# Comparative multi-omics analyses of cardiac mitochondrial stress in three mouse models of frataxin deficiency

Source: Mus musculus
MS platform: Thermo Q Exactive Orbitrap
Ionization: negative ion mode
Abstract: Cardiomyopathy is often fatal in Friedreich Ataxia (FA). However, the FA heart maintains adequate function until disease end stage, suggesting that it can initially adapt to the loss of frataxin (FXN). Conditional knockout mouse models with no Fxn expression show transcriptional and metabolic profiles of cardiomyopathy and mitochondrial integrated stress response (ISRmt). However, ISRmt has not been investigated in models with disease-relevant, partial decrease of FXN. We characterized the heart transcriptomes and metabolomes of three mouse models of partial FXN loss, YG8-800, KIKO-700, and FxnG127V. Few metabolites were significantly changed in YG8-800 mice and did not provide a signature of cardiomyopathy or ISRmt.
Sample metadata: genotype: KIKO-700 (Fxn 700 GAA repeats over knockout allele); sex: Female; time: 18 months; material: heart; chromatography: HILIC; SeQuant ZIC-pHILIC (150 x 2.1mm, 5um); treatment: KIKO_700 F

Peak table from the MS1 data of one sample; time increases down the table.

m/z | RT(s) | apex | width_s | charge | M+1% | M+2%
387.010 | 777 | 1.0e5 | 13 | - | - | -
250.003 | 777 | 5.7e4 | 13 | - | - | -
234.098 | 777 | 2.0e4 | 283 | - | - | -
236.902 | 777 | 1.6e4 | 12 | - | - | -
254.913 | 778 | 1.1e5 | 17 | - | - | -
197.895 | 778 | 8.0e4 | 22 | - | - | -
128.040 | 778 | 3.3e4 | 47 | - | - | -
177.048 | 778 | 2.2e4 | 18 | - | - | -
119.039 | 778 | 2.1e4 | 24 | - | - | -
154.993 | 778 | 1.9e4 | 37 | - | - | -
153.056 | 778 | 1.6e4 | 40 | - | - | -
109.008 | 778 | 1.6e4 | 9 | - | - | -
119.031 | 778 | 1.5e4 | 16 | - | - | -
171.030 | 778 | 1.5e4 | 22 | - | - | -
112.048 | 778 | 1.3e4 | 7 | - | - | -
163.025 | 779 | 1.0e5 | 31 | - | - | -
137.987 | 779 | 5.4e4 | 27 | - | - | -
168.030 | 779 | 4.9e4 | 351 | - | - | -
170.997 | 779 | 4.0e4 | 24 | - | - | -
128.030 | 779 | 3.2e4 | 18 | - | - | -
330.870 | 779 | 2.0e4 | 30 | - | - | -
109.000 | 779 | 1.9e4 | 24 | - | - | -
110.001 | 779 | 1.5e4 | 133 | - | - | -
145.014 | 781 | 1.2e5 | 16 | - | - | -
314.019 | 781 | 6.1e4 | 16 | - | - | -
210.008 | 781 | 4.4e4 | 11 | - | - | -
240.018 | 781 | 3.5e4 | 13 | - | - | -
534.819 | 781 | 2.0e4 | 16 | - | - | -
127.998 | 781 | 1.7e4 | 29 | - | - | -
198.918 | 782 | 9.0e4 | 48 | - | - | -
750.775 | 782 | 2.1e4 | 21 | - | - | -
434.851 | 782 | 2.1e4 | 16 | - | - | -
164.994 | 782 | 2.0e4 | 26 | - | - | -
276.937 | 782 | 1.7e4 | 22 | - | - | -
336.887 | 783 | 9.9e4 | 26 | - | - | -
454.838 | 783 | 1.8e4 | 18 | - | - | -
191.035 | 783 | 1.5e4 | 28 | - | - | -
523.057 | 783 | 1.4e4 | 7 | - | - | -
136.891 | 783 | 1.3e4 | 17 | - | - | -
92.034 | 783 | 1.3e4 | 12 | - | - | -
434.864 | 785 | 1.0e5 | 29 | - | - | -
154.014 | 785 | 6.4e4 | 355 | - | - | -
425.081 | 785 | 4.7e4 | 13 | - | - | -
342.557 | 785 | 4.0e4 | 14 | - | - | -
554.823 | 785 | 3.9e4 | 24 | - | - | -
241.059 | 785 | 2.4e4 | 13 | - | - | -
112.987 | 785 | 1.7e4 | 16 | - | - | -
238.910 | 785 | 1.6e4 | 9 | - | - | -
314.896 | 785 | 1.5e4 | 22 | - | - | -
143.054 | 785 | 1.5e4 | 56 | - | - | -
450.829 | 785 | 1.4e4 | 12 | - | - | -
181.014 | 785 | 1.3e4 | 10 | - | - | -
652.800 | 786 | 3.0e4 | 21 | - | - | -
456.847 | 786 | 2.9e4 | 50 | - | - | -
181.947 | 786 | 2.1e4 | 14 | - | - | -
686.122 | 787 | 3.8e4 | 17 | - | - | -
128.030 | 787 | 3.1e4 | 30 | - | - | -
175.051 | 787 | 2.2e4 | 62 | - | - | -
133.040 | 787 | 2.1e4 | 42 | - | - | -
382.550 | 787 | 1.4e4 | 8 | - | - | -
133.054 | 789 | 1.2e5 | 7 | - | - | -
135.031 | 789 | 7.4e4 | 10 | - | - | -
126.056 | 789 | 3.3e4 | 369 | - | - | -
128.031 | 789 | 3.0e4 | 7 | - | - | -
128.072 | 789 | 1.7e4 | 46 | - | - | -
152.072 | 789 | 1.6e4 | 274 | - | - | -
436.840 | 789 | 1.5e4 | 16 | - | - | -
359.159 | 789 | 1.5e4 | 8 | - | - | -
300.049 | 789 | 1.5e4 | 14 | - | - | -
133.006 | 790 | 8.9e4 | 13 | - | - | -
470.909 | 790 | 3.1e4 | 10 | - | - | -
192.103 | 790 | 1.5e4 | 13 | - | - | -
105.038 | 790 | 1.4e4 | 9 | - | - | -
132.805 | 791 | 3.1e4 | 14 | - | - | -
208.061 | 791 | 2.5e4 | 38 | - | - | -
144.045 | 791 | 1.7e4 | 63 | - | - | -
127.077 | 791 | 1.7e4 | 20 | - | - | -
140.072 | 791 | 1.6e4 | 94 | - | - | -
195.041 | 791 | 1.4e4 | 33 | - | - | -
127.004 | 792 | 6.4e4 | 289 | - | - | -
238.976 | 792 | 4.8e4 | 13 | - | - | -
115.000 | 792 | 3.0e4 | 20 | - | - | -
266.968 | 792 | 2.7e4 | 20 | - | - | -
143.021 | 792 | 2.2e4 | 12 | - | - | -
303.012 | 792 | 2.1e4 | 20 | - | - | -
139.999 | 792 | 2.1e4 | 74 | - | - | -
121.004 | 792 | 2.0e4 | 90 | - | - | -
161.006 | 792 | 1.8e4 | 10 | - | - | -
136.991 | 792 | 1.5e4 | 29 | - | - | -
372.932 | 794 | 4.4e4 | 12 | - | - | -
290.981 | 794 | 3.8e4 | 12 | - | - | -
189.030 | 794 | 3.5e4 | 289 | - | - | -
558.004 | 794 | 2.8e4 | 14 | - | - | -
157.062 | 794 | 2.0e4 | 297 | - | - | -
144.981 | 794 | 2.0e4 | 263 | - | - | -
133.226 | 794 | 2.0e4 | 13 | - | - | -
338.989 | 794 | 1.7e4 | 9 | - | - | -
185.045 | 794 | 1.6e4 | 30 | - | - | -
132.642 | 794 | 1.6e4 | 7 | - | - | -
133.008 | 795 | 1.4e5 | 18 | - | - | -
350.950 | 795 | 7.5e4 | 14 | - | - | -
289.018 | 795 | 7.4e4 | 12 | - | - | -
579.986 | 795 | 5.0e4 | 14 | - | - | -
274.955 | 795 | 3.5e4 | 13 | - | - | -
215.017 | 795 | 3.0e4 | 13 | - | - | -
352.926 | 795 | 2.8e4 | 10 | - | - | -
535.037 | 795 | 2.8e4 | 17 | - | - | -
677.962 | 795 | 2.8e4 | 16 | - | - | -
201.136 | 795 | 2.3e4 | 18 | - | - | -
699.944 | 795 | 2.2e4 | 14 | - | - | -
139.023 | 795 | 2.1e4 | 280 | - | - | -
155.071 | 795 | 2.1e4 | 314 | - | - | -
230.982 | 795 | 2.1e4 | 8 | - | - | -
154.996 | 795 | 1.9e4 | 12 | - | - | -
236.988 | 795 | 1.5e4 | 13 | - | - | -
460.028 | 796 | 1.5e5 | 16 | 1 | 13 | -
133.055 | 796 | 1.3e5 | 8 | - | - | -
386.969 | 796 | 4.6e4 | 12 | - | - | -
135.021 | 796 | 3.0e4 | 12 | - | - | -
134.036 | 796 | 2.1e4 | 289 | - | - | -
148.015 | 796 | 1.9e4 | 283 | - | - | -
183.066 | 796 | 1.7e4 | 14 | - | - | -
157.025 | 796 | 1.5e4 | 105 | - | - | -
215.005 | 796 | 1.4e4 | 12 | - | - | -
173.118 | 796 | 1.3e4 | 16 | - | - | -
308.992 | 798 | 1.5e5 | 13 | - | - | -
154.025 | 798 | 3.3e4 | 6 | - | - | -
268.916 | 798 | 2.2e4 | 17 | - | - | -
114.003 | 798 | 2.0e4 | 120 | - | - | -
188.056 | 798 | 1.9e4 | 264 | - | - | -
129.970 | 798 | 1.6e4 | 12 | - | - | -
118.030 | 798 | 1.5e4 | 25 | - | - | -
232.939 | 799 | 3.6e4 | 18 | - | - | -
349.022 | 799 | 3.4e4 | 22 | - | - | -
615.085 | 799 | 3.0e4 | 21 | - | - | -
175.025 | 799 | 3.0e4 | 21 | - | - | -
97.029 | 799 | 2.1e4 | 287 | - | - | -
194.997 | 799 | 2.1e4 | 21 | - | - | -
125.900 | 799 | 2.0e4 | 14 | - | - | -
145.041 | 799 | 1.9e4 | 218 | - | - | -
109.000 | 799 | 1.7e4 | 174 | - | - | -
191.046 | 799 | 1.3e4 | 10 | - | - | -
482.009 | 800 | 5.7e4 | 14 | - | - | -
133.056 | 800 | 4.1e4 | 4 | - | - | -
384.033 | 800 | 4.0e4 | 17 | - | - | -
221.067 | 800 | 2.3e4 | 152 | - | - | -
127.034 | 800 | 1.9e4 | 185 | - | - | -
186.041 | 800 | 1.7e4 | 29 | - | - | -
118.005 | 800 | 1.7e4 | 47 | - | - | -
172.025 | 800 | 1.4e4 | 27 | - | - | -
159.102 | 801 | 1.9e4 | 288 | - | - | -
197.057 | 801 | 1.9e4 | 75 | - | - | -
132.982 | 801 | 1.9e4 | 18 | - | - | -
277.144 | 801 | 1.8e4 | 13 | - | - | -
536.069 | 803 | 4.2e4 | 14 | - | - | -
212.980 | 803 | 2.5e4 | 10 | - | - | -
364.055 | 803 | 2.5e4 | 13 | - | - | -
393.044 | 803 | 2.3e4 | 10 | - | - | -
185.118 | 803 | 2.1e4 | 272 | - | - | -
96.973 | 803 | 2.0e4 | 16 | - | - | -
685.006 | 804 | 3.7e4 | 17 | - | - | -
587.030 | 804 | 2.8e4 | 14 | - | - | -
622.080 | 804 | 2.1e4 | 12 | - | - | -
190.051 | 804 | 1.8e4 | 66 | - | - | -
109.008 | 804 | 1.4e4 | 21 | - | - | -
182.997 | 805 | 4.0e4 | 14 | - | - | -
454.977 | 805 | 2.5e4 | 12 | - | - | -
596.917 | 805 | 1.7e4 | 12 | - | - | -
163.018 | 805 | 1.5e4 | 8 | - | - | -
192.991 | 807 | 1.6e4 | 101 | - | - | -
135.056 | 807 | 1.4e4 | 9 | - | - | -
476.958 | 808 | 4.8e4 | 16 | - | - | -
341.025 | 808 | 3.2e4 | 16 | - | - | -
519.052 | 808 | 2.6e4 | 13 | - | - | -
358.948 | 808 | 2.5e4 | 11 | - | - | -
574.935 | 808 | 2.2e4 | 12 | - | - | -
330.870 | 808 | 1.6e4 | 9 | - | - | -
554.824 | 808 | 1.4e4 | 9 | - | - | -
357.070 | 809 | 5.7e4 | 16 | - | - | -
378.981 | 809 | 5.0e4 | 17 | - | - | -
498.940 | 809 | 1.9e4 | 12 | - | - | -
434.851 | 809 | 1.6e4 | 17 | - | - | -
138.039 | 809 | 1.4e4 | 28 | - | - | -
256.236 | 809 | 1.4e4 | 50 | - | - | -
254.913 | 811 | 6.9e4 | 21 | - | - | -
298.931 | 811 | 5.6e4 | 30 | - | - | -
280.013 | 811 | 2.9e4 | 30 | - | - | -
274.872 | 811 | 2.1e4 | 19 | - | - | -
159.965 | 811 | 1.5e4 | 17 | - | - | -
276.937 | 811 | 1.5e4 | 25 | - | - | -
358.869 | 811 | 1.3e4 | 13 | - | - | -
296.008 | 812 | 6.2e4 | 34 | - | - | -
742.068 | 812 | 4.5e4 | 16 | 1 | 40 | -
349.054 | 812 | 2.6e4 | 15 | - | - | -
467.044 | 812 | 1.7e4 | 12 | - | - | -
188.035 | 812 | 1.5e4 | 26 | - | - | -
218.103 | 812 | 1.3e4 | 12 | - | - | -
125.900 | 813 | 1.8e4 | 13 | - | - | -
155.010 | 813 | 1.7e4 | 246 | - | - | -
275.089 | 813 | 1.5e4 | 8 | - | - | -
